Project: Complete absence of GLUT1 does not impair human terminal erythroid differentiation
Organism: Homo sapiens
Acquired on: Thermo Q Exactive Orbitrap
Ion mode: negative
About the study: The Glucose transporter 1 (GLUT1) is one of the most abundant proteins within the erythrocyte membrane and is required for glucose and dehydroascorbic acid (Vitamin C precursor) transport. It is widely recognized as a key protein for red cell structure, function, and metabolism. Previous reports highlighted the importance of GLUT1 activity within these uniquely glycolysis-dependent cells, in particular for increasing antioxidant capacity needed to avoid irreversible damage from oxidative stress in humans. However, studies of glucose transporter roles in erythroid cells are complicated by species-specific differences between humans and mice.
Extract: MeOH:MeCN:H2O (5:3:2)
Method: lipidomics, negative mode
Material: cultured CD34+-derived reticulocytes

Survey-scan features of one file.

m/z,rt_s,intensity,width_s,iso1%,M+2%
856.550,208,1.7e5,4,-,-
519.390,208,1.3e5,21,-,-
859.625,208,1.2e5,4,-,-
663.631,208,1.0e5,4,-,-
883.621,208,6.8e4,8,-,-
365.218,209,1.8e5,22,-,-
816.613,209,1.7e5,3,-,-
927.507,209,1.7e5,3,-,-
451.452,209,1.3e5,3,-,-
536.381,209,1.1e5,9,-,-
271.119,209,6.7e4,94,-,-
967.196,209,5.3e4,9,-,-
285.207,209,3.6e4,80,-,-
395.389,210,1.6e5,4,-,-
465.467,210,1.1e5,5,-,-
875.610,210,1.0e5,6,-,-
757.597,210,1.0e5,3,-,-
827.559,211,6.4e4,3,-,-
149.071,211,4.1e4,47,-,-
927.640,211,3.8e4,3,-,-
924.671,213,8.3e4,2,-,-
409.405,213,6.0e4,4,-,-
932.674,213,2.9e4,2,-,-
835.618,213,1.4e5,5,50,-
679.566,213,1.1e5,2,-,-
676.588,213,1.0e5,2,-,-
885.635,213,8.9e4,3,-,-
878.501,213,8.0e4,2,-,-
883.694,213,6.7e4,3,-,-
299.044,213,2.5e4,10,-,-
754.576,214,1.3e5,2,60,-
705.677,214,5.7e4,4,-,-
223.145,214,2.9e4,29,-,-
270.252,214,2.5e4,4,-,-
705.578,214,1.8e5,3,51,-
971.653,214,1.5e5,3,64,28
956.668,214,1.1e5,2,51,-
929.651,214,1.0e5,3,68,-
821.632,214,9.4e4,2,-,-
1048.654,214,8.2e4,2,65,-
726.581,214,7.1e4,3,-,-
959.644,214,6.3e4,3,-,-
759.567,214,6.1e4,8,-,-
911.651,214,5.6e4,2,-,-
1047.654,214,4.9e4,2,-,-
1029.681,214,4.5e4,2,-,-
207.139,214,3.5e4,75,-,-
209.085,214,3.1e4,3,-,-
934.691,215,1.3e5,2,64,-
900.680,215,1.3e5,3,-,-
675.666,215,1.0e5,4,53,-
493.499,215,8.0e4,4,-,-
932.622,215,7.5e4,3,59,48
905.607,215,3.9e4,2,-,-
733.552,215,2.8e4,5,-,-
802.599,215,4.4e4,7,-,-
283.167,215,2.6e4,20,-,-
423.421,215,9.7e4,3,-,-
796.547,215,6.6e4,18,-,-
627.521,215,6.4e4,2,-,-
910.690,215,4.6e4,5,-,-
271.941,215,3.9e4,12,-,-
829.534,215,2.7e4,15,-,-
507.515,216,5.9e4,5,-,-
888.685,216,3.7e4,3,-,-
765.626,216,3.3e4,2,-,-
738.541,216,3.1e4,8,-,-
236.992,216,2.8e4,11,-,-
743.141,216,2.3e4,10,-,-
806.607,216,9.4e4,4,41,-
885.710,216,8.5e4,3,-,-
654.562,216,7.1e4,2,-,-
687.546,216,3.1e4,5,-,-
257.176,216,2.1e4,8,-,-
679.552,217,1.8e5,3,20,-
644.598,217,1.7e5,2,40,-
805.582,217,6.0e4,2,-,-
690.605,217,3.5e4,2,-,-
238.948,217,3.4e4,30,-,-
143.990,217,2.8e4,10,-,-
240.925,217,2.7e4,14,-,-
846.570,218,5.2e4,17,-,-
747.724,218,4.3e4,4,-,-
913.666,218,3.2e4,3,-,-
936.707,218,1.7e5,4,52,-
844.560,218,8.3e4,21,-,-
939.680,218,6.0e4,8,-,-
168.102,218,2.8e4,34,-,-
437.437,218,2.7e4,2,-,-
156.990,218,2.4e4,7,-,-
875.711,219,5.8e4,5,-,-
912.706,219,3.2e4,2,-,-
867.551,219,2.8e4,6,-,-
789.525,219,2.5e4,3,-,-
168.066,219,2.3e4,38,-,-
187.133,219,2.1e4,6,-,-
188.129,219,2.0e4,8,-,-
153.091,219,1.9e4,4,-,-
899.723,219,8.7e4,4,55,-
902.695,219,4.1e4,3,-,-
801.504,219,3.1e4,14,-,-
141.066,219,2.6e4,26,-,-
153.066,219,2.4e4,36,-,-
421.187,219,2.3e4,13,-,-
843.551,219,1.1e5,14,-,-
717.714,219,8.1e4,4,46,-
816.534,219,6.5e4,15,73,-
653.460,219,3.1e4,4,-,-
833.510,219,2.4e4,8,-,-
273.098,219,2.0e4,6,-,-
792.529,220,1.4e5,12,55,-
655.553,220,9.5e4,2,40,-
226.994,220,2.1e4,6,-,-
827.600,220,2.0e4,7,-,-
225.113,220,2.0e4,6,-,-
682.593,220,1.5e5,2,-,-
847.628,220,7.3e4,14,-,-
451.453,220,6.8e4,3,-,-
535.546,220,5.3e4,4,43,-
684.588,220,4.7e4,4,-,-
793.658,220,2.5e4,2,-,-
152.071,220,2.3e4,10,-,-
206.974,220,2.1e4,3,-,-
818.547,221,4.8e4,15,-,-
231.135,221,2.3e4,31,-,-
178.098,221,2.3e4,37,-,-
789.771,221,3.7e4,3,-,-
244.897,221,2.5e4,31,-,-
549.562,222,5.4e4,5,39,-
1173.762,222,4.9e4,2,106,-
315.181,222,2.2e4,6,-,-
415.234,222,2.0e4,4,-,-
465.468,222,2.8e4,4,-,-
674.184,222,2.5e4,53,-,-
417.213,222,2.3e4,5,-,-
759.761,223,6.6e4,4,50,-
869.567,223,3.5e4,16,-,-
827.521,223,3.3e4,15,-,-
782.546,223,3.0e4,13,-,-
249.892,223,2.1e4,4,-,-
683.584,223,9.0e4,2,-,-
343.192,223,2.4e4,62,-,-
794.548,224,1.5e5,18,56,-
1211.756,224,2.4e4,6,-,-
791.541,224,2.2e4,5,-,-
425.364,224,1.8e4,4,-,-
479.484,224,3.3e4,3,-,-
151.087,224,2.3e4,31,-,-
577.593,225,4.4e4,4,54,-
706.573,225,2.4e4,14,-,-
297.280,225,2.2e4,59,-,-
127.050,225,2.1e4,13,-,-
591.609,225,4.8e4,4,49,-
179.074,225,2.1e4,5,-,-
702.544,226,2.8e4,12,-,-
170.081,226,2.1e4,34,-,-
381.374,226,2.0e4,7,-,-
341.197,226,1.8e4,8,-,-
161.913,226,8.5e4,70,-,-
801.808,226,6.1e4,4,52,-
479.256,226,2.0e4,6,-,-
173.092,227,2.3e4,11,-,-
455.203,227,2.0e4,7,-,-
855.590,227,1.7e4,3,-,-
704.570,227,1.3e5,19,-,-
197.081,227,2.4e4,61,-,-
228.124,227,2.2e4,17,-,-
172.097,227,2.2e4,37,-,-
343.177,227,2.1e4,26,-,-
226.994,227,1.8e4,3,-,-
283.229,227,1.6e4,5,-,-
873.865,228,2.1e4,3,-,-
131.070,228,2.0e4,21,-,-
159.065,228,1.8e4,6,-,-
1159.172,228,1.7e4,4,-,-
393.148,228,1.6e4,3,-,-
641.573,228,1.3e5,18,50,-
619.641,228,4.4e4,4,45,-
507.515,228,2.3e4,3,-,-
534.355,228,1.9e4,4,-,-
171.884,228,1.8e4,3,-,-
677.551,229,1.4e5,14,52,-
687.579,229,2.2e4,5,-,-
843.855,229,3.6e4,4,65,-
445.243,229,1.9e4,9,-,-
220.996,229,1.7e4,4,-,-
761.559,230,5.3e4,9,-,-
704.599,230,2.7e4,10,-,-
135.044,230,2.0e4,11,-,-
165.066,230,1.7e4,8,-,-
680.550,230,2.8e4,11,-,-
197.093,230,1.9e4,8,-,-
688.581,230,1.6e4,4,-,-
633.656,231,3.9e4,5,-,-
179.074,231,1.7e4,10,-,-
341.233,231,2.1e4,3,-,-
141.091,231,1.7e4,4,-,-
762.560,232,3.0e4,7,-,-
287.150,232,2.0e4,11,-,-
371.066,232,1.7e4,4,-,-
